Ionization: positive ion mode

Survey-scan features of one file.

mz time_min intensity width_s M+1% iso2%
146.166 0.70 2.8e2 5 14 -
110.002 0.72 7.9e2 3 - -
223.988 0.72 6.0e2 4 - -
198.940 0.72 4.6e2 4 19 -
200.971 0.72 4.5e2 4 - -
182.963 0.72 4.0e2 4 - -
112.008 0.72 3.4e2 4 7 -
111.012 0.72 3.3e2 5 - -
640.872 0.72 2.5e2 3 64 66
125.988 0.72 2.3e2 4 - -
225.988 0.72 2.2e2 4 20 -
224.994 0.72 2.2e2 4 - -
128.021 0.72 2.0e2 5 - -
426.893 0.72 2.0e2 4 - -
638.869 0.72 2.0e2 3 - -
382.925 0.72 1.9e2 4 - -
312.919 0.72 1.9e2 3 33 41
151.037 0.72 1.9e2 5 - -
384.921 0.72 1.7e2 4 - -
639.868 0.72 1.7e2 3 - -
114.990 0.73 1.8e2 4 - -
442.871 0.73 1.6e2 4 30 -
114.103 0.74 3.2e2 3 - -
131.129 0.74 3.4e2 6 - -
116.072 0.75 2.2e2 2 - -
320.862 0.76 9.2e2 2 - -
209.011 0.78 2.1e2 2 - -
290.844 0.79 3.0e3 4 - -
206.881 0.79 1.8e3 3 - -
542.719 0.79 1.2e3 3 - -
632.636 0.79 8.2e2 3 - -
716.594 0.79 7.9e2 2 - -
544.719 0.79 6.7e2 3 - -
208.886 0.79 6.0e2 4 - -
634.636 0.79 5.6e2 2 - -
800.552 0.79 5.4e2 2 - -
718.592 0.79 5.4e2 3 - -
464.720 0.79 5.2e2 2 - -
548.681 0.79 4.6e2 3 - -
382.761 0.79 3.4e2 3 - -
550.678 0.79 2.8e2 4 - -
466.718 0.79 2.6e2 2 - -
974.433 0.79 2.5e2 2 - -
626.678 0.79 2.4e2 3 - -
1138.393 0.79 2.3e2 3 - -
1136.382 0.79 2.2e2 2 - -
892.476 0.79 2.1e2 2 - -
804.546 0.79 2.0e2 2 - -
1060.393 0.79 1.9e2 3 - -
374.806 0.79 1.9e2 3 - -
1222.354 0.79 1.9e2 3 - -
122.924 0.79 1.1e3 3 - -
292.846 0.79 1.0e3 3 - -
458.761 0.79 9.7e2 3 - -
460.761 0.79 4.6e2 3 - -
710.631 0.79 3.0e2 3 - -
532.697 0.79 2.5e2 3 - -
124.924 0.79 2.2e2 4 - -
534.692 0.80 4.6e2 2 - -
786.566 0.80 2.0e2 2 - -
784.571 0.80 2.0e2 3 - -
618.655 0.80 1.8e2 2 - -
181.963 0.81 6.4e2 2 - -
112.897 0.81 5.3e2 2 - -
114.895 0.81 3.0e2 2 - -
418.948 0.81 2.3e2 2 - -
334.991 0.81 1.8e2 2 - -
222.987 0.82 1.8e3 2 - -
208.973 0.82 8.8e2 2 - -
213.076 0.82 4.5e2 2 - -
185.033 0.83 1.2e3 2 - -
323.938 0.83 4.5e2 2 - -
296.066 0.83 3.5e2 2 - -
139.917 0.83 3.2e2 2 - -
147.076 0.84 5.0e2 3 - -
258.109 0.84 1.8e2 3 - -
130.047 0.85 6.2e2 4 - -
104.101 0.85 6.4e2 4 - -
219.026 0.87 3.6e2 4 - -
159.077 0.87 1.7e2 3 - -
353.081 0.90 1.7e2 3 - -
516.997 0.91 2.8e2 3 - -
263.015 0.92 3.5e2 6 - -
382.077 0.93 7.5e2 4 - -
383.077 0.93 5.9e2 4 - -
723.177 0.93 5.7e2 2 - -
543.119 0.93 4.2e2 2 21 15
490.169 0.93 3.8e2 2 - -
325.110 0.93 3.6e2 3 - -
127.040 0.93 2.3e2 3 11 -
261.035 0.93 2.3e2 3 - -
664.103 0.94 3.8e2 3 29 -
786.070 0.94 2.2e2 3 - -
310.094 0.94 2.0e2 4 - -
348.047 0.95 6.5e2 6 - -
244.092 0.95 5.5e2 4 - -
808.060 0.95 2.1e2 4 35 33
465.957 0.96 4.3e2 5 17 30
309.094 1.18 2.1e2 6 - -
118.087 1.30 2.0e2 3 - -
309.093 1.45 6.7e2 8 - -
179.049 1.45 4.0e2 8 9 6
1004.191 1.45 3.1e2 5 43 38
310.088 1.45 4.0e2 8 17 -
308.074 1.46 2.1e3 7 - -
348.049 1.63 1.8e2 11 - -
148.044 1.65 2.8e2 9 - -
130.038 1.66 2.3e2 4 - -
332.130 1.83 7.9e2 3 18 -
307.076 1.88 3.2e2 4 - -
182.082 1.88 1.9e2 4 - -
132.102 1.97 2.9e2 3 9 -
121.065 2.00 3.0e2 4 13 -
132.102 2.05 3.1e2 4 10 -
427.971 2.21 2.1e2 7 19 -
294.098 2.23 1.6e3 4 15 6
132.044 2.23 1.5e3 4 - -
667.136 2.23 1.4e3 3 28 20
747.091 2.23 3.0e2 3 32 26
1094.090 2.23 2.6e2 4 50 56
133.054 2.23 2.0e2 4 - -
134.047 2.23 1.7e2 5 10 -
374.051 2.24 4.4e2 3 - -
315.997 2.24 1.6e2 5 22 -
691.094 2.25 1.6e2 4 37 22
347.010 2.27 2.3e2 8 - -
538.117 2.29 7.7e2 3 21 16
209.046 2.39 3.3e2 4 - -
180.067 2.39 2.2e2 3 - -
568.158 2.41 3.7e2 2 - -
552.165 2.42 4.7e2 2 - -
739.106 2.42 1.7e2 2 53 -
240.047 2.55 5.3e2 2 13 -
167.093 2.55 1.6e2 2 - -
238.092 2.82 6.2e2 3 - -
400.139 2.82 5.7e2 3 21 -
188.111 2.82 3.6e2 3 14 9
534.014 2.82 2.2e2 3 22 38
453.050 2.82 1.7e2 3 38 -
192.142 2.88 3.4e2 4 19 -
146.065 2.91 3.9e2 3 9 5
361.024 2.91 2.1e2 3 - -
308.115 2.91 1.6e2 2 - -
158.963 3.00 1.9e2 63 - -
191.035 3.20 1.6e2 3 - -
188.070 3.22 4.9e2 3 18 -
205.097 3.22 2.5e2 2 14 -
414.148 3.33 3.1e3 2 - -
862.200 3.33 1.4e3 3 40 31
907.249 3.33 1.3e3 3 44 35
207.057 3.33 8.7e2 3 - -
415.162 3.33 8.4e2 3 - -
369.108 3.33 5.8e2 3 24 10
253.113 3.33 5.6e2 3 - -
416.157 3.33 5.5e2 3 18 -
381.135 3.33 4.9e2 3 21 13
254.108 3.33 4.1e2 3 - -
987.203 3.33 3.8e2 2 - -
494.110 3.33 3.7e2 3 26 -
184.116 3.33 3.3e2 3 - -
1041.117 3.33 2.1e2 3 61 40
989.200 3.33 1.7e2 3 - -
498.160 3.33 1.6e2 2 29 -
817.150 3.33 1.6e2 2 42 -
1040.115 3.33 1.6e2 2 - -
202.122 3.34 8.9e2 3 - -
548.028 3.34 3.1e2 4 - -
130.066 3.34 2.9e2 4 14 -
203.131 3.34 1.9e2 3 - -
467.069 3.36 2.0e2 5 31 -
207.065 3.42 2.8e2 3 - -
741.206 3.73 2.6e3 3 36 11
595.153 3.73 6.3e2 3 31 10
433.107 3.73 4.6e2 3 25 -
364.119 3.74 2.4e2 2 23 -
398.180 3.81 2.0e2 3 - -
664.097 3.81 2.9e2 2 - -
795.215 3.81 2.3e2 3 34 -
226.081 3.81 1.8e2 3 - -
387.121 3.81 1.7e2 4 - -
225.073 3.82 1.2e3 4 - -
208.072 3.82 3.3e2 3 - -
440.033 3.82 3.2e2 4 - -
635.142 3.82 3.0e2 3 - -
386.115 3.82 2.9e2 4 - -
441.040 3.82 2.5e2 3 23 -
827.147 3.82 2.3e2 3 - -
790.260 3.82 2.2e2 3 - -
607.130 3.82 2.0e2 3 - -
411.081 3.82 1.8e2 4 24 -
387.124 3.82 1.8e2 4 - -
224.071 3.83 1.6e2 3 - -
919.087 3.85 1.7e2 3 - -
399.114 3.86 9.9e2 4 25 -
237.067 3.86 7.9e2 4 18 -
160.076 3.86 5.0e2 3 - -
532.988 3.86 2.3e2 3 - -
877.169 3.86 1.7e2 2 40 -
193.125 3.91 4.9e2 3 - -
207.065 3.97 4.0e2 3 18 -
